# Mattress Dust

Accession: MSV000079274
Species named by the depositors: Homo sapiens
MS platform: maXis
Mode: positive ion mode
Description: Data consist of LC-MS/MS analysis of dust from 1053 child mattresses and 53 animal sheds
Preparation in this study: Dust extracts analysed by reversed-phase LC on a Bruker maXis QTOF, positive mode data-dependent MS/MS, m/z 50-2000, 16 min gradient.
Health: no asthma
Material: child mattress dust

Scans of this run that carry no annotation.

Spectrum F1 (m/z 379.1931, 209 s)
Product m/z	norm. int.
95.060	4
139.051	3
168.078	5
199.129	11
200.139	4
221.100	3
309.175	4
379.193	100

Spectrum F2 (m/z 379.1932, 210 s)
Product m/z	norm. int.
95.059	8
168.076	8
185.116	5
199.132	27
309.178	7
318.224	5
379.193	100

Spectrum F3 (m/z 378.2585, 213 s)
Product m/z	norm. int.
109.101	6
144.082	12
199.132	100
200.136	12
201.141	6
318.227	29
319.232	7

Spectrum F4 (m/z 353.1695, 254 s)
Product m/z	norm. int.
105.068	6
121.039	25
122.042	7
133.101	11
137.095	5
139.049	100
140.053	7
335.158	21
336.161	5
338.197	5
353.168	21

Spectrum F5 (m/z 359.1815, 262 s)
Product m/z	norm. int.
133.084	40
161.065	34
177.110	36
189.043	39
205.089	43
207.052	34
218.097	27
227.101	25
233.066	53
240.110	26
249.115	34
277.094	66
337.169	27
359.183	100

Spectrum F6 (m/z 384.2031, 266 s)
Product m/z	norm. int.
133.086	11
384.204	100

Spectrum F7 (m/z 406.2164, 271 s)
Product m/z	norm. int.
133.085	9
177.111	10
215.124	12
277.088	6
287.146	8
403.205	7
403.710	10
406.216	100

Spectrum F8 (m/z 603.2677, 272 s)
Product m/z	norm. int.
209.048	3
227.058	32
228.061	5
245.069	58
246.072	7
263.079	32
264.083	3
281.090	3
415.163	100
416.166	27
417.165	5
433.174	4

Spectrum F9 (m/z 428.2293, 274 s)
Product m/z	norm. int.
133.086	9
177.113	5
251.077	5
261.037	6
284.184	5
428.228	100

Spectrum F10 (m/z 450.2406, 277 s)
Product m/z	norm. int.
133.085	5
144.074	5
177.111	7
189.037	3
447.235	5
447.738	9
448.240	4
450.241	100

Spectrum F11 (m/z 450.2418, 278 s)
Product m/z	norm. int.
133.084	12
177.112	10
233.067	5
447.728	8
448.730	5
450.242	100

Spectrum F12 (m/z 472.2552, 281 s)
Product m/z	norm. int.
177.113	6
469.238	11
469.753	7
472.255	100

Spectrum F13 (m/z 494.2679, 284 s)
Product m/z	norm. int.
133.088	5
144.075	6
177.113	8
233.066	3
262.124	3
491.259	8
491.760	8
494.268	100

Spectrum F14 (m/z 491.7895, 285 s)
Product m/z	norm. int.
133.086	100
134.089	36
144.079	53
155.095	34
166.087	49
177.110	40
188.107	44
233.063	29

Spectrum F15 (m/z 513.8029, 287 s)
Product m/z	norm. int.
133.087	98
144.077	75
166.089	64
177.113	100
189.047	25
196.085	23
210.114	30
221.135	31
435.219	29
491.265	23
512.250	33

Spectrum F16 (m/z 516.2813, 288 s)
Product m/z	norm. int.
133.087	9
144.075	8
177.112	12
221.143	9
349.183	5
513.274	10
513.771	5
514.279	5
516.280	100

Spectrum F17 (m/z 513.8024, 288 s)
Product m/z	norm. int.
133.085	100
144.076	76
166.090	52
177.114	45
221.140	35

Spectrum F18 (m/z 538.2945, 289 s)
Product m/z	norm. int.
133.087	4
134.090	3
144.076	5
166.089	5
177.111	3
535.286	4
535.782	8
536.282	3
538.294	100

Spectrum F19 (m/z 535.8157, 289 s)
Product m/z	norm. int.
102.069	19
133.086	100
144.076	69
166.088	45
177.112	87
178.115	17
221.136	20
233.072	23
240.107	32
277.093	17

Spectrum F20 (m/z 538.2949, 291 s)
Product m/z	norm. int.
133.085	13
535.287	8
535.786	5
538.294	100

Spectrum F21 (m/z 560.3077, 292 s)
Product m/z	norm. int.
133.087	10
144.074	5
166.090	4
177.109	6
188.101	3
210.109	2
221.134	3
557.299	5
558.305	3
560.308	100

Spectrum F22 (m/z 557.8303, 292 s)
Product m/z	norm. int.
133.085	97
144.075	100
155.095	35
166.086	30
177.111	61
188.099	43
221.136	52
265.163	28

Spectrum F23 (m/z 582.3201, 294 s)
Product m/z	norm. int.
133.086	3
144.076	4
166.092	5
178.114	3
188.105	3
210.116	2
221.137	3
579.297	3
579.805	2
582.320	100

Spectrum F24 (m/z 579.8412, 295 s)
Product m/z	norm. int.
131.072	25
133.085	78
144.076	100
166.090	23
177.112	73
178.118	23
188.100	35
221.136	56

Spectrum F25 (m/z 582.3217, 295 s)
Product m/z	norm. int.
133.088	18
144.075	8
166.087	6
177.114	7
579.299	7
579.822	5
580.308	6
582.319	100

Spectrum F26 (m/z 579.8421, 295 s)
Product m/z	norm. int.
133.087	100
144.075	87
166.086	52
177.112	78
221.136	42

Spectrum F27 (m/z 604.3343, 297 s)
Product m/z	norm. int.
133.086	6
144.076	5
166.089	5
177.112	5
188.102	3
601.324	4
601.821	5
604.333	100

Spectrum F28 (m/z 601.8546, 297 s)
Product m/z	norm. int.
133.086	63
144.076	65
166.087	100
188.104	39
221.134	31

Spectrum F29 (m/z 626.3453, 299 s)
Product m/z	norm. int.
133.086	9
144.077	12
166.091	10
177.112	8
188.106	4
623.834	7
626.347	100

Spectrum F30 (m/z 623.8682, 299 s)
Product m/z	norm. int.
133.086	70
144.077	75
166.087	58
177.112	100
188.103	29
221.139	30
265.162	29
523.265	29

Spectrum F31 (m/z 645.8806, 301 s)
Product m/z	norm. int.
133.085	100
144.076	73
166.088	45
177.112	68
188.101	42
221.133	32
443.200	33

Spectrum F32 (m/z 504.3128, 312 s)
Product m/z	norm. int.
124.081	2
125.094	5
215.127	100
216.129	14
504.317	10

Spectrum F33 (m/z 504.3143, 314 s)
Product m/z	norm. int.
201.113	5
215.127	100
216.130	17
229.143	3
504.315	15

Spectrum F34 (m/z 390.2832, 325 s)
Product m/z	norm. int.
149.025	8
177.087	83
178.090	10
181.161	5
207.099	29
208.098	8
253.140	7
257.173	5
271.190	100
272.194	19
283.147	6
390.284	15

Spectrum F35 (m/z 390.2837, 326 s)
Product m/z	norm. int.
125.098	6
149.025	14
163.149	6
177.087	82
178.090	12
207.097	25
253.146	6
271.189	100
272.193	18
390.282	13

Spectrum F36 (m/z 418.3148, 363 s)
Product m/z	norm. int.
93.069	7
285.206	5
299.220	100
300.224	16
301.229	8
418.310	13

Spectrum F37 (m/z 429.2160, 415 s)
Product m/z	norm. int.
132.100	6
298.275	4
312.247	4
327.149	5
399.165	4
429.216	100

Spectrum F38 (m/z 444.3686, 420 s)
Product m/z	norm. int.
95.086	5
99.044	18
109.102	5
119.085	4
121.102	3
133.100	7
147.116	6
161.133	4
245.225	11
263.236	11
307.262	100
308.265	19
325.272	14
444.367	50

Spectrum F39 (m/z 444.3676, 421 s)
Product m/z	norm. int.
95.086	7
99.045	14
109.101	7
123.116	5
133.101	11
135.117	5
147.117	7
245.224	15
263.236	14
307.261	100
308.265	20
323.257	7
325.271	16
444.366	47

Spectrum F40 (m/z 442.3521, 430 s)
Product m/z	norm. int.
99.045	5
109.101	6
123.115	4
169.159	12
183.136	7
185.154	6
251.235	4
261.220	6
307.264	6
323.257	100
324.260	22
325.268	11
415.199	9
442.350	35

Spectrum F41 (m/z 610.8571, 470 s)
Product m/z	norm. int.
105.070	15
133.086	19
135.081	17
144.077	7
149.096	7
161.096	100
162.100	17
166.088	8
177.109	8
199.090	7
215.127	8
323.254	10
441.240	8
463.238	7

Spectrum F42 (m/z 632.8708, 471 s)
Product m/z	norm. int.
105.070	9
133.090	15
134.094	7
144.075	11
146.069	7
161.096	100
162.100	9
166.088	18
177.110	8
187.108	8
188.104	7
243.116	10
435.226	8
493.260	7

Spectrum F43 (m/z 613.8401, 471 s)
Product m/z	norm. int.
133.089	30
144.080	15
146.073	14
155.066	9
161.096	97
162.100	19
166.090	9
177.114	17
287.144	21
353.183	11
419.236	11
485.763	11
611.326	10
613.837	100

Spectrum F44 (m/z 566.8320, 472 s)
Product m/z	norm. int.
105.070	8
133.101	22
135.081	13
143.085	7
146.072	11
149.095	9
161.096	100
162.099	17
177.112	8
187.110	12
261.126	6
331.170	6
375.202	6
419.225	7

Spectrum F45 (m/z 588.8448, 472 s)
Product m/z	norm. int.
105.070	8
133.100	16
135.080	23
144.075	10
147.077	5
161.095	100
162.098	23
163.104	9
177.113	6
187.109	17
199.094	5
305.152	6
441.230	6
507.265	5

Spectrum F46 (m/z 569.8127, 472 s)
Product m/z	norm. int.
111.043	8
133.098	13
146.071	8
149.092	8
161.095	76
162.098	18
166.089	10
177.110	8
187.112	8
243.118	9
331.174	9
375.205	11
427.212	8
569.811	100

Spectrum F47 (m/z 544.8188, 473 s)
Product m/z	norm. int.
105.071	9
133.100	14
135.079	15
143.086	4
144.077	5
146.072	8
161.095	100
162.099	13
177.111	5
187.111	5
243.119	6
287.146	6
479.250	5
523.264	4

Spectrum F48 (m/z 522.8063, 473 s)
Product m/z	norm. int.
105.070	10
133.100	17
135.081	15
143.085	5
146.073	9
161.096	100
162.099	14
177.110	6
187.111	7
287.144	4
305.152	4
349.178	4
419.219	4
479.255	5

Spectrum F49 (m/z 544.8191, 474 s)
Product m/z	norm. int.
105.070	12
133.100	22
135.080	18
143.084	9
144.075	8
146.073	8
161.095	100
162.101	20
177.111	11
187.111	7
331.174	7
361.172	6
405.202	7
419.232	7

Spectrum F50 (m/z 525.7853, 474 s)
Product m/z	norm. int.
105.070	22
133.100	30
146.074	17
161.095	100
162.098	25
163.103	10
243.116	11
271.153	14
331.171	12
375.198	14
383.196	14
397.214	12
479.242	10
525.785	94

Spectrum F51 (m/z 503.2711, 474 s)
Product m/z	norm. int.
105.070	21
119.085	7
133.098	19
135.080	8
146.074	13
161.096	100
162.098	11
199.095	7
243.119	7
287.143	10
331.176	9
375.197	8
463.251	8
503.270	83

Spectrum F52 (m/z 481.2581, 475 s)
Product m/z	norm. int.
105.069	13
133.099	20
135.079	14
143.085	14
146.071	10
149.093	10
161.096	100
162.098	10
199.092	10
243.117	13
271.154	10
287.146	10
478.246	10
481.256	87

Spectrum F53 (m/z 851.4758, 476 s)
Product m/z	norm. int.
133.083	2
161.096	8
162.102	3
199.097	2
807.990	3
847.531	2
851.474	100

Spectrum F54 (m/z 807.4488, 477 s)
Product m/z	norm. int.
133.085	2
161.095	4
162.100	3
287.142	1
523.273	1
551.301	2
671.353	1
807.449	100

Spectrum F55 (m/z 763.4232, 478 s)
Product m/z	norm. int.
155.065	1
161.095	4
162.100	2
186.087	1
214.113	1
331.173	1
347.168	1
391.180	1
463.249	1
479.242	1
521.297	1
627.345	1
760.469	1
763.422	100

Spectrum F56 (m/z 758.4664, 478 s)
Product m/z	norm. int.
105.071	3
131.068	3
133.088	11
135.081	5
149.096	3
161.095	100
162.098	14
163.103	3
177.112	6
187.110	6
221.140	3
327.190	3
741.439	4
758.463	4

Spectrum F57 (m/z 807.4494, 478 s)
Product m/z	norm. int.
161.093	5
523.274	2
807.448	100

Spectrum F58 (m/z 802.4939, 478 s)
Product m/z	norm. int.
105.072	6
133.085	22
149.093	5
161.095	100
162.098	12
177.111	11
221.138	7
283.165	6
785.461	5
802.502	16

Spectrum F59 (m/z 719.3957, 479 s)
Product m/z	norm. int.
156.078	1
161.095	2
162.097	1
171.059	1
199.093	1
243.119	2
287.144	1
331.173	1
347.169	1
391.195	1
419.225	2
435.221	1
583.309	1
719.397	100

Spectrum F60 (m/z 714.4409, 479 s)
Product m/z	norm. int.
105.069	3
133.084	15
135.080	5
149.095	4
161.096	100
162.098	13
177.110	9
187.110	8
221.139	3
283.166	4
284.173	3
327.198	4
697.409	4
714.443	5
